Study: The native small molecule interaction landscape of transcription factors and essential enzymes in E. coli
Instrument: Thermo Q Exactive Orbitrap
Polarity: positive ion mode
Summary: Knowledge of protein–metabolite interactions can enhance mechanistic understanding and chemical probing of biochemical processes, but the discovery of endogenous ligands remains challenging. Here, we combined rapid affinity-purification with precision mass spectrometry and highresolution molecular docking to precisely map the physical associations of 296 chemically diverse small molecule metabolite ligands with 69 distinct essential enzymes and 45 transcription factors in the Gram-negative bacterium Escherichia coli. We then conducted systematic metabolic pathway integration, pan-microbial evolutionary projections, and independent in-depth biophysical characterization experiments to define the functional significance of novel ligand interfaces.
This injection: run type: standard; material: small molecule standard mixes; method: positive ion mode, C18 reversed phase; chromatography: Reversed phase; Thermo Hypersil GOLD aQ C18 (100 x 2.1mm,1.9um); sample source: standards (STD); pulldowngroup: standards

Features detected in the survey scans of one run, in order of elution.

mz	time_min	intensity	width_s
296.197	0.99	1.9e4	8
236.948	0.99	1.5e4	59
193.976	0.99	1.4e4	101
238.943	1.01	1.4e5	83
178.964	1.01	9.0e4	133
191.118	1.01	3.6e4	11
206.995	1.01	3.2e4	108
172.033	1.01	3.1e4	133
260.879	1.01	2.4e4	66
274.851	1.01	1.9e4	118
291.937	1.01	1.6e4	65
336.803	1.01	1.6e4	69
282.913	1.01	1.5e4	27
329.928	1.01	1.4e4	31
265.967	1.01	1.2e4	13
467.876	1.01	1.2e4	12
418.812	1.01	1.2e4	33
177.957	1.03	1.1e5	82
352.847	1.03	4.6e4	51
381.801	1.03	3.9e4	78
197.891	1.03	3.9e4	81
171.033	1.03	3.4e4	133
162.969	1.03	2.9e4	57
281.887	1.03	2.9e4	74
383.866	1.03	2.6e4	68
417.840	1.03	2.6e4	63
388.887	1.03	2.4e4	50
219.967	1.03	1.9e4	50
260.899	1.03	1.7e4	80
223.931	1.03	1.6e4	45
222.019	1.03	1.5e4	69
325.044	1.03	1.2e4	39
209.928	1.04	1.2e4	14
316.921	1.04	1.2e4	10
190.996	1.06	3.6e4	53
220.004	1.06	2.1e4	71
340.896	1.08	3.2e4	37
253.947	1.08	1.6e4	62
226.928	1.08	1.5e4	41
448.351	1.08	1.2e4	10
234.952	1.12	5.4e4	69
205.012	1.12	4.9e4	128
502.846	1.12	2.3e4	36
393.850	1.12	1.7e4	65
174.032	1.12	1.4e4	111
172.862	1.12	1.1e4	11
274.975	1.12	1.1e4	8
186.936	1.14	2.9e4	74
222.932	1.14	1.8e4	64
269.897	1.14	1.7e4	70
336.895	1.14	1.5e4	95
442.842	1.14	1.2e4	20
198.985	1.15	1.1e5	77
248.968	1.15	7.2e4	130
222.961	1.15	5.0e4	53
426.798	1.15	4.2e4	69
160.013	1.15	3.7e4	90
368.891	1.15	3.4e4	40
439.844	1.15	3.3e4	128
167.972	1.15	2.3e4	67
236.990	1.15	2.2e4	92
309.900	1.15	2.2e4	64
371.102	1.15	1.9e4	58
187.008	1.15	1.9e4	56
204.016	1.15	1.3e4	59
176.973	1.15	1.3e4	52
280.962	1.15	1.3e4	41
181.122	1.15	1.3e4	18
369.850	1.15	1.3e4	29
311.889	1.15	1.2e4	9
307.914	1.15	1.2e4	44
421.321	1.15	9.1e3	13
397.845	1.17	5.9e4	57
228.941	1.17	3.8e4	51
362.871	1.17	2.0e4	65
568.718	1.17	1.9e4	59
315.913	1.17	1.8e4	66
250.956	1.17	1.7e4	41
372.869	1.17	1.5e4	43
190.000	1.17	1.2e4	34
258.902	1.19	1.8e5	80
172.993	1.19	1.0e5	55
161.010	1.19	4.2e4	93
299.295	1.19	3.1e4	119
401.822	1.19	1.9e4	61
246.951	1.19	1.7e4	43
201.024	1.19	1.6e4	47
212.964	1.19	1.4e4	15
529.804	1.19	1.2e4	10
371.846	1.19	1.2e4	40
280.904	1.21	1.1e5	74
181.987	1.21	9.6e4	106
227.939	1.21	8.5e4	70
251.951	1.21	6.5e4	108
168.925	1.21	4.6e4	85
157.018	1.21	4.3e4	95
271.909	1.21	3.4e4	61
257.905	1.21	3.2e4	75
266.889	1.21	2.6e4	41
471.796	1.21	1.8e4	48
